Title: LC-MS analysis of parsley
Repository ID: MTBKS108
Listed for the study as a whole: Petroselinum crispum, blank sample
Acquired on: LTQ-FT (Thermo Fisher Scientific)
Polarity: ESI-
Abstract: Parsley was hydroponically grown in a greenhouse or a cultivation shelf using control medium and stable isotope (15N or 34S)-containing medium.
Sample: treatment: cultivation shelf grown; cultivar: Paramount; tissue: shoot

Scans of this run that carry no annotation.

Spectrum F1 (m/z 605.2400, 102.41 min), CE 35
# abundant, over 30%
530.427 529.322 573.153
# less abundant, 5 to 30%
574.126
# low abundance, up to 5%
561.432 562.405 533.354

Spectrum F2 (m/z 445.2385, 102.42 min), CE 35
# abundant, over 30%
381.029 401.426 400.390 409.446
# less abundant, 5 to 30%
407.362 426.456 427.491 145.023 413.385 408.320 354.265 371.165 429.999 417.277 298.949 429.162 330.882 391.350 164.943 361.082 416.469 345.312 390.395
# low abundance, up to 5%
136.151 374.901 263.321 277.315 385.295

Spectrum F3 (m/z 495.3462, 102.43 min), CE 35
# abundant, over 30%
431.074 477.485
# less abundant, 5 to 30%
479.254 453.373 478.376 437.118 468.241 481.257 467.297 480.261
# low abundance, up to 5%
457.159 459.373 451.528 383.332 463.525 423.668 407.439 435.380 363.280 313.387 438.166 432.657 184.192 465.894 426.245 242.018 305.083 443.537

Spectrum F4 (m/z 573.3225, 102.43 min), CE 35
# abundant, over 30%
519.534 529.309
# low abundance, up to 5%
317.178 555.565 335.187 527.682 316.087 493.542 536.319 530.132 295.048 517.506 341.310

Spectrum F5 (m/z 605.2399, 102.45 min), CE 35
# abundant, over 30%
529.315 530.335 573.137
# less abundant, 5 to 30%
574.151
# low abundance, up to 5%
561.398

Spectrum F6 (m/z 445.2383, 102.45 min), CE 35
# abundant, over 30%
381.144 401.448 400.397 407.489 409.354
# less abundant, 5 to 30%
430.168 413.310 387.428 439.300 136.080 437.386 317.186 416.276
# low abundance, up to 5%
172.983 368.224 286.219 402.456 313.367 398.949 144.873 197.205 357.008 243.217 384.459 426.235 187.154 364.851 431.502

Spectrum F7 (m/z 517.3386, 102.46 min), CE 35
# abundant, over 30%
463.485
# less abundant, 5 to 30%
499.571 502.491 459.356 473.069 475.479 501.313 473.988 265.220
# low abundance, up to 5%
474.669 471.449 488.373 281.152 464.340 187.078 507.901 449.496 335.388 364.241 513.419 263.130 411.194 429.523 511.514 413.658 307.153 481.271

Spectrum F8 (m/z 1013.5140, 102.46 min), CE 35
# abundant, over 30%
995.730 782.313 525.193 683.355 584.546 759.577 867.913 742.659 727.507 955.156 968.663 969.809 514.412 748.835 682.385 997.675 909.553 952.869 704.362 976.410
# less abundant, 5 to 30%
889.856 448.986 996.797 664.220 977.554 761.389 783.452 518.341

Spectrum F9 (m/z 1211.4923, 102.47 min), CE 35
# abundant, over 30%
665.048 1116.547 1193.478 1100.748 1052.912 903.214 1192.720 856.446 989.740 734.058 605.274 529.380 1062.301
# less abundant, 5 to 30%
945.757 952.120 1024.681

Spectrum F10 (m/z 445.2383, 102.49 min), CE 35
# abundant, over 30%
381.060 401.481
# less abundant, 5 to 30%
429.064 400.426 430.303 407.369 427.510 409.200 403.408 408.468 136.021 443.359 398.468 437.414 353.234 360.920 308.353 413.322 336.809 368.194 385.293 442.528 402.439
# low abundance, up to 5%
346.294 387.659 277.248 330.318 263.018

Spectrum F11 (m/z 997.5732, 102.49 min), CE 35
# abundant, over 30%
980.627 979.803 947.813
# less abundant, 5 to 30%
951.336 938.377 953.877 847.532 725.796 643.472 814.475 907.557 386.240 942.159 978.058 625.430 934.910 537.791 965.458 978.738 913.466 869.865 826.574 836.687 921.428 835.362 509.081 816.552 493.664

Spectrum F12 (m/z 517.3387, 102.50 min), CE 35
# abundant, over 30%
463.434
# less abundant, 5 to 30%
499.509 501.078 475.556 459.366 489.393 502.390 280.888 473.291
# low abundance, up to 5%
509.482 474.514 427.843 479.106 471.485 476.210 256.296 325.921 343.397 439.360 363.274 315.163 375.219 448.823 443.470 348.998 292.179 488.381 186.968

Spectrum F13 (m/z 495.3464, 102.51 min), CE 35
# abundant, over 30%
431.095 477.384
# less abundant, 5 to 30%
479.222 478.403 467.380 451.481 480.208 450.432 481.237 433.712 459.316 449.365 457.212 453.183
# low abundance, up to 5%
463.232 283.291 468.272 437.204 313.382 458.408 311.102 493.235 435.348 341.048 452.381 403.278 407.386 149.937

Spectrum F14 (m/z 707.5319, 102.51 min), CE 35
# abundant, over 30%
299.308 653.404 663.226 671.190
# less abundant, 5 to 30%
689.357 647.868 690.005 644.638 591.719 687.146 661.769 617.551 691.168 608.501 638.924 631.036 684.631 692.199 615.411 365.210 537.950 677.865 542.568 598.766
# low abundance, up to 5%
468.498 648.782 650.544 606.175

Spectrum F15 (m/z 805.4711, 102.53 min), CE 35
# abundant, over 30%
758.441 759.450
# low abundance, up to 5%
776.197 474.218 787.813 743.136 777.314

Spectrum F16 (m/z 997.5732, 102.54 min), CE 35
# abundant, over 30%
937.681 978.492 979.833 964.746 981.061 780.447 953.456
# less abundant, 5 to 30%
450.068 514.461 639.178 610.355 694.530 933.992 563.357 580.464 666.379 835.717 535.680 847.638 747.856 553.756 951.658 716.808 968.685 769.648 965.798 673.619 959.058

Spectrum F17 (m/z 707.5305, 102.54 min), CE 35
# abundant, over 30%
653.511 689.606 663.303 671.485
# less abundant, 5 to 30%
661.563 613.182 521.701 654.575 647.019 651.767 639.918 606.101 648.805 415.671 537.426 308.349 609.460 670.844 421.288 663.909 579.451 533.968 277.240 540.510 443.769 669.558 389.172 633.371

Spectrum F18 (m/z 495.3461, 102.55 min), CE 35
# abundant, over 30%
431.094 477.538
# less abundant, 5 to 30%
451.335 479.187 480.275 433.493 434.524 432.423 453.239 459.343 463.552
# low abundance, up to 5%
478.283 419.377 466.818 457.540 435.438 241.067 440.431 450.372 436.710 437.340 323.243 481.217 417.422 255.224 449.241 315.358 298.063

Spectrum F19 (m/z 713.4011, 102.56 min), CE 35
# abundant, over 30%
681.390 669.504 609.563 637.446 459.339
# less abundant, 5 to 30%
357.184 401.162 283.219 653.619 325.167 297.208 668.558 460.445 281.304 388.432 697.719 271.117 369.086 315.161 654.590 313.166 307.044 268.959 694.495 327.164
# low abundance, up to 5%
636.317 656.989 695.486

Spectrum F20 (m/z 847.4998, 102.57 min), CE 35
# abundant, over 30%
701.544
# less abundant, 5 to 30%
683.661
# low abundance, up to 5%
415.438 829.610 555.528

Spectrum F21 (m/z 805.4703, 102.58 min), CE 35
# abundant, over 30%
758.492 759.473
# low abundance, up to 5%
474.143 775.968 787.808 712.522 760.605 475.274 743.617 777.483

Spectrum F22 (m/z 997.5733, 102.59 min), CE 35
# abundant, over 30%
979.612 978.453 980.682 873.024 951.543 685.415 950.860
# less abundant, 5 to 30%
775.719 928.741 953.800 932.986 982.893 963.923 651.314 904.565 452.660 657.149 834.161 763.877 914.016 641.500 403.403 967.659 620.572 933.766 767.449 869.674 962.873

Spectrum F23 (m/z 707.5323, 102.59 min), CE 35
# abundant, over 30%
299.323 653.429 663.511 661.822
# less abundant, 5 to 30%
689.929 689.231 651.393 645.875 675.477 647.757 670.980 671.734 688.283 574.557 341.178 305.374 203.228 491.463 619.500 669.583 673.633 665.552 425.270 603.272 493.227 531.627 383.311 571.221

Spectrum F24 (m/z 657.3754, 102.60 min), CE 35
# abundant, over 30%
613.476
# low abundance, up to 5%
639.439 641.507 301.161

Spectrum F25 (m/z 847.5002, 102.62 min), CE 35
# abundant, over 30%
701.539
# less abundant, 5 to 30%
683.610
# low abundance, up to 5%
555.618 829.676

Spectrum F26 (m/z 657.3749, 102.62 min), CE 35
# abundant, over 30%
613.486
# low abundance, up to 5%
639.384

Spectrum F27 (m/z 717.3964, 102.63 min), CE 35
# abundant, over 30%
673.478 699.437 655.428 351.151
# less abundant, 5 to 30%
623.569 387.179 361.136 333.167 343.160 597.588 656.412 657.459 289.179 624.527 285.194 700.694 685.600 257.145 311.137 674.643 613.351 247.122 687.609
# low abundance, up to 5%
301.116 641.486 299.129 307.140 701.654

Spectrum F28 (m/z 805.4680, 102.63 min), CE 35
# abundant, over 30%
759.484 758.457
# less abundant, 5 to 30%
776.636
# low abundance, up to 5%
787.723 786.811 744.038 474.294 773.289 475.354 761.138 742.602 654.327 302.891 746.832

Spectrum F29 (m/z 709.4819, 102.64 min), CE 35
# abundant, over 30%
279.267
# less abundant, 5 to 30%
280.238 447.319 387.471
# low abundance, up to 5%
448.509 635.575 666.469 667.633 656.396 526.384 452.279 691.714 681.732 651.329 429.419

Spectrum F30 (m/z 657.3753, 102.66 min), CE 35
# abundant, over 30%
613.466
# low abundance, up to 5%
639.376
